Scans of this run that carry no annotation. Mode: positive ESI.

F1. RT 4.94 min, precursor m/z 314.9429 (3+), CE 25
m/z	80.9482	81.0703	90.9771	96.9220	98.9191	108.6384	121.1010	132.9865	139.1116	149.0963	157.1220	164.9204	167.1053	178.9577	184.8884	185.1173	203.1273	206.9107	224.9218	232.8902	246.8615	246.9456	250.9003	259.1897	264.8688	268.9107	273.9164	280.2345	286.9211	291.9255	298.2434	310.9589	464.1124	513.0463
height	0.09	0.06	0.22	0.06	0.06	0.03	0.10	0.04	0.20	0.06	0.06	0.15	0.04	0.05	0.07	0.12	0.84	0.04	0.06	0.16	0.04	0.14	0.74	0.50	0.07	1.00	0.12	0.18	0.06	0.10	0.17	0.05	0.03	0.03

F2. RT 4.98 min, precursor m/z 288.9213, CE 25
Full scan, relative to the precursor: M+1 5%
m/z	90.9769	220.9339
height	1.00	0.59

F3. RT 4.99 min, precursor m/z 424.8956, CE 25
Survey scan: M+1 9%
m/z	80.9481	90.9769	95.0858	96.9220	158.9636	220.9340	288.9212	356.8457
height	0.03	0.58	0.04	0.03	0.04	1.00	0.75	0.04

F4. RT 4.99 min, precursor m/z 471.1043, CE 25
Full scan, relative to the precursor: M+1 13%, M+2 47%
m/z	80.9481	90.9769	107.9666	116.0526	128.1440	172.1151	194.9348	220.9340	262.9215	282.9041	284.0193	286.0352	288.9213	294.8788	301.8535	334.8404	334.9149	365.8615	471.1042
height	0.07	0.18	0.02	0.15	0.04	0.26	0.04	0.17	0.05	0.04	0.02	0.06	0.15	0.03	0.02	0.03	0.06	0.02	1.00

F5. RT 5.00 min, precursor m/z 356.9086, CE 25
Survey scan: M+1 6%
m/z	90.9769	158.9638	220.9340	226.9507	288.9211
height	0.60	0.04	1.00	0.03	0.48

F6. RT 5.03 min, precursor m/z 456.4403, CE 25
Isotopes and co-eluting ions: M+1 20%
m/z	80.9480	90.9769	176.1729	200.2006	262.9216	282.9043	283.2623	320.8808	399.4884	415.2727	456.4402
height	0.03	0.10	0.01	0.35	0.06	0.02	0.30	0.04	0.02	0.03	1.00

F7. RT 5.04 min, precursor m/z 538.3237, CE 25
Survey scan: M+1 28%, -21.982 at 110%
m/z	80.9481	90.9770	104.1071	124.9375	167.9792	172.1146	184.0723	215.0728	220.9343	262.9225	288.9210	299.0613	301.0575	477.2704	495.2808	538.3234
height	0.01	0.01	0.11	0.02	0.28	0.01	0.01	0.01	0.01	0.01	0.01	0.01	0.01	0.05	0.07	1.00

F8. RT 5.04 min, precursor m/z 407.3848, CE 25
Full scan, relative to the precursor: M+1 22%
m/z	90.9767	149.0233	220.9334	351.3220	361.3260	407.3847
height	0.02	0.02	0.01	0.01	0.01	1.00

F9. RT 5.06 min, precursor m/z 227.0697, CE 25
m/z	84.9600	90.9769	125.9861	143.9965	158.9637	163.0273
height	0.17	1.00	0.08	0.12	0.16	0.04

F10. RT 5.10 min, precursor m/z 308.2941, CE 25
m/z	90.9769	158.9636	204.0872	218.8946	240.9030	240.9282	258.8941	262.8820	285.0289	290.1790	290.2121	308.2941
height	0.36	0.03	0.04	0.02	0.02	0.01	0.01	0.01	0.06	0.01	0.01	1.00

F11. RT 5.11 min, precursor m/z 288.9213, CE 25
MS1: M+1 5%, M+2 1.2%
m/z	90.9769	220.9339
height	1.00	0.61

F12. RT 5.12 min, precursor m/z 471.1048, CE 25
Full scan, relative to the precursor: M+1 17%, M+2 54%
m/z	80.9482	90.9769	95.8810	116.0527	128.1439	164.9206	172.1151	194.9347	215.9815	220.9337	262.9226	282.9042	286.0341	288.9209	294.8804	300.9145	334.9140	471.1043
height	0.05	0.10	0.01	0.12	0.02	0.01	0.23	0.02	0.01	0.11	0.04	0.03	0.06	0.07	0.02	0.01	0.03	1.00

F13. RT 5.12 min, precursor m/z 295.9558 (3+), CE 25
m/z	80.9479	90.9769	168.9628	228.0374	278.2178	279.2292
height	0.06	1.00	0.03	0.07	0.08	0.06

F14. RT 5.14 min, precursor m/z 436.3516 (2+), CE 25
m/z	80.9484	82.9454	90.9769	135.5382	149.0230	150.0270	161.9579	167.0334	195.5107	216.2233	220.9340	288.1313	288.9210	300.8947	436.3527
height	0.05	0.03	0.51	0.03	0.41	0.03	0.03	0.17	0.03	0.04	1.00	0.03	0.91	0.08	0.05

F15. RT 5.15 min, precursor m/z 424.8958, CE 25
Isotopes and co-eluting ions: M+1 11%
m/z	80.9482	90.9769	95.0858	158.9635	160.1328	220.9339	288.9210	356.8485
height	0.03	0.53	0.04	0.04	0.04	1.00	0.69	0.04

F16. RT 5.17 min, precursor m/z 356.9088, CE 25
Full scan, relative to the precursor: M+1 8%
m/z	90.9769	158.9640	220.9340	288.9213
height	0.60	0.04	1.00	0.47

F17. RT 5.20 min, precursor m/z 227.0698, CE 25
m/z	84.9600	90.9769	125.9861	143.9966	158.9638	163.0273
height	0.18	1.00	0.08	0.14	0.17	0.04

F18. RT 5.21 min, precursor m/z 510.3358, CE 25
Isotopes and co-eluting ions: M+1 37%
m/z	80.9478	82.9451	90.9769	107.9666	158.9637	220.9336	226.9503	272.1054	288.9204	294.8775	301.8085	306.8943	350.8534	362.8656	510.3355
height	0.01	0.01	0.04	0.01	0.01	0.02	0.01	0.01	0.02	0.02	0.01	0.02	0.01	0.01	1.00

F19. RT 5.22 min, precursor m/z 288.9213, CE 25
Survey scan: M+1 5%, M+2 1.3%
m/z	90.9769	220.9339
height	1.00	0.59

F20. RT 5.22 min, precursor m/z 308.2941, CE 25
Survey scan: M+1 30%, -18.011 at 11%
m/z	90.9769	158.9641	170.0990	176.9660	202.0715	204.0871	205.0899	218.8942	240.9029	258.8926	258.9398	284.0193	285.0273	286.0237	291.1952	308.2939
height	0.18	0.01	0.01	0.01	0.01	0.09	0.01	0.01	0.01	0.01	0.01	0.02	0.16	0.01	0.01	1.00

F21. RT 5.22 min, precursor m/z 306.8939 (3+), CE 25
m/z	90.9769	158.9638	216.8990	238.9066	260.8881	284.0188	289.1786
height	1.00	0.10	0.09	0.21	0.08	0.07	0.06

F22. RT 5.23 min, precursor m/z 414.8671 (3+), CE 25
m/z	75.8200	80.9483	89.0599	90.9769	91.0574	119.0855	133.0857	150.0469	210.9057	217.0795	218.0139	220.9339	236.5670	257.6369	278.8931	279.0514	288.9211	344.9750	346.9964	347.0386	355.0684	534.8002
height	0.03	0.28	0.06	0.28	0.07	1.00	0.05	0.03	0.04	0.05	0.04	0.57	0.04	0.03	0.46	0.06	0.82	0.19	0.05	0.10	0.08	0.04

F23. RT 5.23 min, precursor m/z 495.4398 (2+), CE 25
m/z	80.9480	81.0703	83.0859	85.1016	90.9771	95.0858	97.1015	109.1011	123.1172	146.3064	158.6799	183.1741	218.0594	220.9327	239.2370	262.9226	273.7338	282.9035	288.9207	318.7927	322.3452	323.3499	327.0760	336.8022	341.3588	383.1397	395.8532	407.4088	436.8868	439.2027	450.3578	477.3479	495.4394
height	0.04	0.09	0.08	0.08	0.08	0.14	0.06	0.11	0.04	0.02	0.03	0.08	0.03	0.03	0.05	0.04	0.04	0.02	0.04	0.05	0.03	0.20	0.03	0.09	0.13	0.07	0.04	0.03	0.03	0.32	0.04	0.10	1.00

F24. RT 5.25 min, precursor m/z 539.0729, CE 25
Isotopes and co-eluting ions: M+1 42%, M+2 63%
m/z	90.9771	91.0545	116.0529	172.1151	196.1117	211.9588	220.9340	262.9224	286.0348	288.9212	298.9882	309.0512	335.9926	390.0429	463.1292	539.0729
height	0.04	0.19	0.13	0.66	0.67	0.05	0.03	0.02	0.28	0.03	0.03	0.04	0.02	0.09	0.03	1.00

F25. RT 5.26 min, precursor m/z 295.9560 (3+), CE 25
m/z	80.9482	82.9454	90.9769	107.9670	168.9632	214.4214	228.0365	260.2096	278.2178	279.2314
height	0.07	0.03	1.00	0.03	0.04	0.04	0.08	0.03	0.08	0.05

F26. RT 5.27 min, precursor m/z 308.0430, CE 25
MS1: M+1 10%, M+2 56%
m/z	90.9769	170.0995	176.9671	202.0715	204.0871	252.0465	267.0157	270.0039	284.0191	285.0270	308.0427
height	0.22	0.09	0.04	0.09	0.53	0.03	0.04	0.03	0.13	1.00	0.38

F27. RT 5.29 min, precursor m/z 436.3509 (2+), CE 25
m/z	80.9481	82.9450	90.9770	90.9830	135.1159	149.0231	150.0257	158.9634	167.0333	220.9341	232.9085	288.9214	300.8922	322.8874	401.4852	436.3492
height	0.06	0.04	0.41	0.05	0.03	0.27	0.03	0.04	0.09	1.00	0.03	0.80	0.07	0.03	0.03	0.06

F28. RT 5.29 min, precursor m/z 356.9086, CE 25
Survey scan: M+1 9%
m/z	90.9769	158.9643	220.9340	288.9211
height	0.55	0.03	1.00	0.42

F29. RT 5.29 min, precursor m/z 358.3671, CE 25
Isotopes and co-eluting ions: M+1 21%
m/z	80.9481	90.9770	161.0188	168.9629	213.8755	220.9343	221.9375	290.0082	290.9760	298.8773	298.9204	301.8531	301.8766	330.8967	358.3672
height	0.02	0.07	0.01	0.02	0.02	0.03	0.02	0.01	0.01	0.04	0.01	0.01	0.01	0.01	1.00

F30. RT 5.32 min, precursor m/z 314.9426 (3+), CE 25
m/z	80.9480	81.0703	90.9766	96.9214	98.9193	118.5186	121.1009	139.1118	149.0952	157.1214	164.9196	178.9576	184.8893	185.1162	188.8990	203.1273	206.9102	218.0608	224.9203	232.8902	246.8596	246.9446	250.9003	259.1901	264.8686	268.9107	273.9159	280.2341	286.9221	291.9262	292.9456	298.2461	309.2798	310.9582	517.4138	669.9113
height	0.15	0.03	0.19	0.04	0.05	0.04	0.08	0.17	0.06	0.04	0.08	0.06	0.04	0.14	0.05	0.88	0.05	0.04	0.08	0.12	0.10	0.15	0.72	0.48	0.07	1.00	0.16	0.20	0.06	0.09	0.04	0.19	0.04	0.04	0.03	0.03

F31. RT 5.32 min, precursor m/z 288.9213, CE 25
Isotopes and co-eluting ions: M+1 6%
m/z	90.9769	220.9339
height	1.00	0.59

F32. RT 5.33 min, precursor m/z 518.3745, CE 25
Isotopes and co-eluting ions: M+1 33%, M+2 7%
m/z	80.9481	90.9769	305.1296	361.1916	382.8515	417.2541	473.3168
height	0.03	0.04	0.04	0.81	0.04	1.00	0.91

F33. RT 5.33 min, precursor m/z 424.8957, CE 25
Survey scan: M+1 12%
m/z	80.9481	90.9769	95.0855	96.9219	220.9340	288.9212	356.8468
height	0.03	0.58	0.04	0.04	1.00	0.79	0.04

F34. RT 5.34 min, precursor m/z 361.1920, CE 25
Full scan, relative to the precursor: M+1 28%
m/z	249.0670	305.1293	361.1917
height	0.30	0.85	1.00

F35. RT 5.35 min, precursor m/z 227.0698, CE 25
m/z	84.9600	90.9769	102.9704	125.9861	143.9965	158.9637	163.0275
height	0.18	1.00	0.03	0.09	0.14	0.17	0.04

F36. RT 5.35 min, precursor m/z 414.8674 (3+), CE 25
m/z	80.9481	82.9451	89.0601	90.9769	119.0855	133.0858	192.9394	195.1426	217.0804	220.9340	226.9507	248.3631	260.9289	278.8942	279.0498	288.9217	344.9772	347.0386	355.0709	404.2289	523.3676
height	0.20	0.03	0.05	0.22	1.00	0.08	0.04	0.03	0.03	0.45	0.03	0.03	0.03	0.38	0.04	0.55	0.15	0.07	0.07	0.03	0.03

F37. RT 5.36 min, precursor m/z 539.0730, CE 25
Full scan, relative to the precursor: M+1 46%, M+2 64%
m/z	80.9481	90.9768	91.0545	116.0528	172.1151	196.1119	211.9591	220.9344	262.9226	282.9056	286.0350	288.9216	298.9870	309.0487	330.8438	334.9124	335.9943	362.8631	390.0424	463.1301	539.0728
height	0.07	0.15	0.19	0.13	0.74	0.63	0.06	0.12	0.06	0.02	0.28	0.11	0.02	0.04	0.02	0.02	0.03	0.03	0.06	0.03	1.00

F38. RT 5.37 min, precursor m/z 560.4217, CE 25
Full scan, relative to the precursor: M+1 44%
m/z	88.1124	90.9770	220.9335	262.9223	288.9214	356.8477	424.8326
height	1.00	0.10	0.09	0.03	0.25	0.05	0.09

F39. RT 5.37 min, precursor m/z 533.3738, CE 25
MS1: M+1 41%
m/z	80.9482	82.9454	90.9769	215.9974	220.9344	282.9041	288.9198	328.8467	361.1904	448.3185	462.1034
height	0.34	0.22	1.00	0.43	0.40	0.25	0.26	0.25	0.27	0.21	0.24

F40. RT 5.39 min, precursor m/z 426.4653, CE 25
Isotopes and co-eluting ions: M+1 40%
m/z	80.9482	90.9769	95.0859	107.9671	155.1108	214.1686	214.1888	220.9342	222.9405	230.2490	232.9290	278.8925	288.9213	301.8089	302.8860	357.9927	358.8873	385.1775	426.4658
height	0.02	0.08	0.01	0.01	0.01	0.01	0.01	0.06	0.01	0.01	0.01	0.01	0.02	0.01	0.01	0.01	0.01	0.02	1.00

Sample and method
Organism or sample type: Homo sapiens
Instrument: ABI Sciex 6600 TripleTOF
This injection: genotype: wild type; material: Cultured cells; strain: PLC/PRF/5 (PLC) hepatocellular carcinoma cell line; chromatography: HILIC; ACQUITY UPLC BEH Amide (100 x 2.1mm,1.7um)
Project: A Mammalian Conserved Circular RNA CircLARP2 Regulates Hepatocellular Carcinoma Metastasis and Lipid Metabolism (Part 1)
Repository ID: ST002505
